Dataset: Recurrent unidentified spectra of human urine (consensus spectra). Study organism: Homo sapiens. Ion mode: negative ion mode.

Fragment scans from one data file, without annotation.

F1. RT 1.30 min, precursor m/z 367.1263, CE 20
mz	rel_int
124.9905	9
140.0108	7
168.0771	18
171.0055	3
178.0976	5
198.0399	6
220.0276	5
222.0877	18
305.1250	100
306.1285	13
321.1200	6
323.1353	11
349.1149	6
367.1255	73

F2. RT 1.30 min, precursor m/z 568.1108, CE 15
mz	rel_int
222.9918	100

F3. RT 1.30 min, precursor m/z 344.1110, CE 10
mz	rel_int
212.0677	24
344.1101	100

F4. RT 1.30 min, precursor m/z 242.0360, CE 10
mz	rel_int
162.0196	2
242.0354	100

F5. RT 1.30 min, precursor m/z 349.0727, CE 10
mz	rel_int
280.9842	1
315.1026	1
349.0709	100

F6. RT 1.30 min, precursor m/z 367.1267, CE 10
mz	rel_int
124.9905	2
305.1252	10
306.1281	1
349.1144	1
367.1256	100

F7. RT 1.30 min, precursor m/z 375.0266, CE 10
mz	rel_int
222.9918	100
375.0272	7

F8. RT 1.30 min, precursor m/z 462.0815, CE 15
mz	rel_int
173.0931	4
216.0990	44
222.9918	100
462.0800	15

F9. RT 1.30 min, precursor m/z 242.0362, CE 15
mz	rel_int
106.9808	1
134.0471	1
162.0196	8
242.0354	100

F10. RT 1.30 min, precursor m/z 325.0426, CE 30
mz	rel_int
151.0260	100

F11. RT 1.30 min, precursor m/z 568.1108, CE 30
mz	rel_int
222.9918	100

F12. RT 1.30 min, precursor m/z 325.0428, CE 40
mz	rel_int
108.0202	10
151.0260	100

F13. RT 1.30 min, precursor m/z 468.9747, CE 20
mz	rel_int
222.9919	100

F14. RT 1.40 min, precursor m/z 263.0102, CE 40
mz	rel_int
155.0574	100
183.0524	10

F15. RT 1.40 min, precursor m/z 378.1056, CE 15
mz	rel_int
96.9598	1
113.0241	1
147.0298	2
189.0405	3
193.0354	2
257.0240	1
265.0568	1
314.0994	1
318.9443	3
378.1044	100

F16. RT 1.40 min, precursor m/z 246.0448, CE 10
mz	rel_int
166.0872	1
246.0442	100

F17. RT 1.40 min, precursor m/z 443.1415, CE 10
mz	rel_int
221.0664	100
222.0698	5

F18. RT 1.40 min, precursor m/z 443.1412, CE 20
mz	rel_int
221.0661	100
222.0695	5

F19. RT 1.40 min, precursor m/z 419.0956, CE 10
mz	rel_int
96.9596	1
111.0198	1
306.9258	1
419.0943	100

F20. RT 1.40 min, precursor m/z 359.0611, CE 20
mz	rel_int
129.0192	5
147.0298	7
189.0404	100
359.0598	4

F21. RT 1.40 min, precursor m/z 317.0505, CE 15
mz	rel_int
113.0243	6
147.0299	100
205.0355	8
317.0487	39

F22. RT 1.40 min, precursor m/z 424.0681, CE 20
mz	rel_int
295.0242	64
296.0276	5
424.0669	100

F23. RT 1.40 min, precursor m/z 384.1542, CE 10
mz	rel_int
96.9598	1
145.0617	1
147.0295	1
175.0245	1
188.0022	1
189.0405	4
190.0440	1
192.9813	6
193.9849	2
194.9769	1
238.0834	2
364.0266	1
366.1423	2
384.1526	100

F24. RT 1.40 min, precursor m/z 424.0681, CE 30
mz	rel_int
295.0242	100
296.0276	8
424.0670	7

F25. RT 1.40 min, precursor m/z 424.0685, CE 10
mz	rel_int
295.0242	1
424.0672	100

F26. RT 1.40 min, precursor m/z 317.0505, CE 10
mz	rel_int
113.0243	3
147.0299	44
175.0249	2
205.0355	7
227.0175	2
317.0489	100

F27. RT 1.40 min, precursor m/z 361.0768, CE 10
mz	rel_int
117.0192	13
221.0668	4
315.1314	4
361.0757	100

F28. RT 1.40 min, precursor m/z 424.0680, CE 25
mz	rel_int
295.0241	100
296.0275	9
424.0668	33

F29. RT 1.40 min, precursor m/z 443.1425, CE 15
mz	rel_int
221.0064	5
221.0669	100

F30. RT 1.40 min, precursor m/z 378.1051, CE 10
mz	rel_int
96.9595	1
189.0402	1
378.1040	100

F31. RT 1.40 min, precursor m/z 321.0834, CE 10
mz	rel_int
277.0015	1
321.0827	100

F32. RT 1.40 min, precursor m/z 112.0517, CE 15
mz	rel_int
68.0015	1
112.0515	100

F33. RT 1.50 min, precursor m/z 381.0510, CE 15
mz	rel_int
381.0500	100

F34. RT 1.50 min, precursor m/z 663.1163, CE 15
mz	rel_int
342.0445	100

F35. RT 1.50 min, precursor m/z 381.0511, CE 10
mz	rel_int
381.0500	100

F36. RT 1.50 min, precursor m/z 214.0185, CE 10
mz	rel_int
214.0180	100

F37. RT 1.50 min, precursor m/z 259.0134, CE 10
mz	rel_int
96.9596	1
138.9701	1
170.0032	1
191.0193	1
198.9915	1
200.9489	2
223.8313	1
259.0126	100

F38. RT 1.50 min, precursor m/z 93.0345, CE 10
mz	rel_int
92.0259	1
92.0503	1
92.9280	1
93.0344	100

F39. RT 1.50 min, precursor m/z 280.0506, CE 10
mz	rel_int
168.0277	1
235.9877	1
280.0498	100

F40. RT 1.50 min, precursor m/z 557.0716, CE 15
mz	rel_int
214.0180	3
240.0515	5
302.0521	18
320.0627	10
342.0446	100
557.0691	10

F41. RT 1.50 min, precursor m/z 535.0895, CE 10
mz	rel_int
214.0181	17
240.0516	6
302.0521	64
320.0626	100

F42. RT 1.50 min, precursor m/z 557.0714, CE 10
mz	rel_int
302.0521	9
320.0626	11
342.0446	100
375.9824	3
539.0593	3
557.0696	64

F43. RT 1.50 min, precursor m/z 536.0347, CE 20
mz	rel_int
128.0352	6
192.9813	5
240.0515	76
284.0414	6
302.0520	100
303.0554	3
320.0626	24
320.9358	3

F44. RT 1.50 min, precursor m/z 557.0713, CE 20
mz	rel_int
214.0181	6
238.0335	8
240.0516	23
302.0521	30
320.0626	7
320.9360	4
324.0341	4
342.0446	100

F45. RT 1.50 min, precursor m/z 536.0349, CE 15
mz	rel_int
240.0516	25
302.0521	100
303.0555	5
320.0626	60
320.9361	3

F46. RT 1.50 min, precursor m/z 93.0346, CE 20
mz	rel_int
65.0395	1
93.0344	100

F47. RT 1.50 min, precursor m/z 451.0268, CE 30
mz	rel_int
214.0180	100

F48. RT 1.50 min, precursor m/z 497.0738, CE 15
mz	rel_int
192.9812	100

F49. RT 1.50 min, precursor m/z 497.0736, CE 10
mz	rel_int
192.9812	100

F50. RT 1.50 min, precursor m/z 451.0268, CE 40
mz	rel_int
134.0611	4
214.0181	100

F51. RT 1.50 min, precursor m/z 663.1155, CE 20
mz	rel_int
342.0440	100

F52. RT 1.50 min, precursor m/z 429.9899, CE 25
mz	rel_int
192.9813	4
214.0181	100
215.0217	3

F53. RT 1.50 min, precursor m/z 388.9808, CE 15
mz	rel_int
85.0293	18
129.0192	100
173.0091	76
189.0405	7
192.9812	21
193.9848	7

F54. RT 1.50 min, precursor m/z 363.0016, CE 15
mz	rel_int
115.0036	5
147.0298	100
192.9812	8
272.9932	8
316.9826	4
344.8653	3
346.0160	4

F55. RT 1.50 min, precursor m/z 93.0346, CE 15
mz	rel_int
93.0345	100

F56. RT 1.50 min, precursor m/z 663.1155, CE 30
mz	rel_int
168.0272	14
194.0429	10
213.0012	4
238.0329	57
240.0510	3
324.0340	4
342.0440	100

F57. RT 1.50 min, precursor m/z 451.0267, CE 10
mz	rel_int
214.0180	35
338.0522	4
405.1018	4
451.0255	100

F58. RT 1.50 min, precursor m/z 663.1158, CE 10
mz	rel_int
342.0442	100
663.1138	10

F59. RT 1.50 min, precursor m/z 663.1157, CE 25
mz	rel_int
168.0274	4
238.0331	15
342.0441	100

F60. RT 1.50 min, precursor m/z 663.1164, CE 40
mz	rel_int
87.0087	4
110.0247	4
111.0087	9
166.0485	15
168.0278	26
194.0435	67
213.0018	5
220.0229	6
238.0335	100
342.0447	22

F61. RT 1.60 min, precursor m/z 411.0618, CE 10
mz	rel_int
411.0605	100

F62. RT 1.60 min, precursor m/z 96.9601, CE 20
mz	rel_int
78.9589	6
79.9572	2
96.9599	100

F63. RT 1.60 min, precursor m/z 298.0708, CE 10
mz	rel_int
78.9589	1
101.0243	3
113.0243	1
218.9970	1
298.0701	100

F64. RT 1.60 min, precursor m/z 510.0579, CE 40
mz	rel_int
80.9650	5
109.0294	8
188.0024	3
188.9863	100

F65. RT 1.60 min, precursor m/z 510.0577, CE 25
mz	rel_int
188.0024	3
188.9863	100
263.0233	3

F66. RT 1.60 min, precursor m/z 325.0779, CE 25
mz	rel_int
87.0080	7
111.0080	100
112.0114	4
158.9379	9
173.0085	7
179.9178	3
197.9284	3
198.9691	5
213.9881	4
240.9413	6
252.9465	7

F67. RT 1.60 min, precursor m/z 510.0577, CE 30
mz	rel_int
188.0023	3
188.9863	100
263.0233	4

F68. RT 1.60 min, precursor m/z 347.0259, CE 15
mz	rel_int
85.0294	3
111.0086	3
129.0192	27
151.0013	14
151.0261	86
173.0091	12
176.9805	5
194.9911	100
303.0351	36

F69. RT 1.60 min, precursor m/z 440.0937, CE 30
mz	rel_int
168.0278	16
196.0227	6
204.0278	5
221.0545	13
247.0339	8
248.0178	6
257.0546	6
265.0445	27
306.0711	23
307.0551	5
324.0816	100
325.0656	24
363.0450	12
440.0926	8

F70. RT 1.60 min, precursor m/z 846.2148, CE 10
mz	rel_int
191.0186	59
212.0223	18
213.0062	4
405.0276	2
632.2030	7
846.2128	100

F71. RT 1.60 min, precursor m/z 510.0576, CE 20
mz	rel_int
188.0023	3
188.9863	100
263.0233	4

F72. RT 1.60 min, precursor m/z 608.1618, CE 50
mz	rel_int
78.9576	100
96.9586	17
259.0118	4

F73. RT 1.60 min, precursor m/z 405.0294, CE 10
mz	rel_int
191.0194	100
192.0227	5
405.0288	94

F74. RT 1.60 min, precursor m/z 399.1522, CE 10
mz	rel_int
301.0547	1
399.1510	100

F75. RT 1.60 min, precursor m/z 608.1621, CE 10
mz	rel_int
191.0189	2
510.8511	2
608.1575	100

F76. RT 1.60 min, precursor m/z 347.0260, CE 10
mz	rel_int
129.0192	12
151.0013	4
151.0261	40
167.0349	4
173.0091	10
194.9911	100
303.0117	4
303.0350	95
347.0248	31

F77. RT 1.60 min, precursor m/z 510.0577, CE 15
mz	rel_int
188.0024	4
188.9864	100
263.0234	3

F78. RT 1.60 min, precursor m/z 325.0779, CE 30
mz	rel_int
87.0080	11
111.0080	100
112.0112	4
158.9379	10
169.8971	3
198.9692	3
213.9879	4
240.9413	5
252.9464	6

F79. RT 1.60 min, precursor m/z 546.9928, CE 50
mz	rel_int
87.0074	11
96.9587	10
111.0073	15
124.9899	6
180.9476	100
191.0184	3
222.9581	3
238.9526	3
250.9213	13
250.9533	49
274.9534	5

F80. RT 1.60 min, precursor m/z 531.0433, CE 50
mz	rel_int
85.0283	16
87.0076	23
89.9398	16
111.0075	80
129.9710	100
145.9660	41
155.9504	69
157.9772	18
185.9722	81
199.9879	18
255.0302	27
267.0301	17
295.0251	33
340.0230	44

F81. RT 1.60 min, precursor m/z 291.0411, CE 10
mz	rel_int
162.0230	1
186.9925	1
222.9694	1
245.0346	1
245.0782	1
247.0398	1
261.0294	2
291.0401	100

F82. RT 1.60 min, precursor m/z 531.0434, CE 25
mz	rel_int
111.0077	22
129.9712	16
155.9506	19
191.0188	93
199.9404	45
255.0305	41
295.0254	72
297.0410	100
298.0443	10
299.0204	45
339.0145	13
340.0231	44
341.0308	88
441.0470	11

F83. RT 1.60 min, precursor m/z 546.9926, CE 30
mz	rel_int
111.0075	6
180.9476	4
191.0185	17
250.9220	8
250.9534	100
251.9567	5
274.9533	6
292.9641	5
310.9745	11
318.9436	5
344.9810	6
354.9327	10
354.9651	15
448.9924	3

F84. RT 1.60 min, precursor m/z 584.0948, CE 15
mz	rel_int
263.0233	100

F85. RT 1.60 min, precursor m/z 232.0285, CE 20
mz	rel_int
79.9568	13
80.9645	3
96.9592	3
98.0239	4
142.9657	28
152.0712	76
153.0743	5
160.9174	3
160.9764	6
168.8894	6
188.9980	11
208.9205	4
212.9711	3
232.0282	100

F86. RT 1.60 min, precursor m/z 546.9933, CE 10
mz	rel_int
191.0192	7
354.9651	100
355.9684	7
448.9452	5
448.9924	4
546.9946	35

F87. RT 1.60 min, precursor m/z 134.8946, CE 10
mz	rel_int
134.0246	1
134.0470	3
134.0610	8
134.8945	100
135.0308	6
135.0448	2
135.0640	1

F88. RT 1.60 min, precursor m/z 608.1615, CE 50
mz	rel_int
78.9574	100
96.9585	17

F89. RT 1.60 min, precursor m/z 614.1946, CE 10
mz	rel_int
191.0189	100
192.0222	4

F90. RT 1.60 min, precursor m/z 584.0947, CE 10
mz	rel_int
263.0232	100

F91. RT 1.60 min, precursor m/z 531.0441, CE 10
mz	rel_int
124.9907	3
191.0192	41
326.9340	2
338.9059	2
341.0312	10
428.9657	3
429.9689	2
432.9657	4
433.9652	2
487.0528	16
488.0557	3
531.0429	100
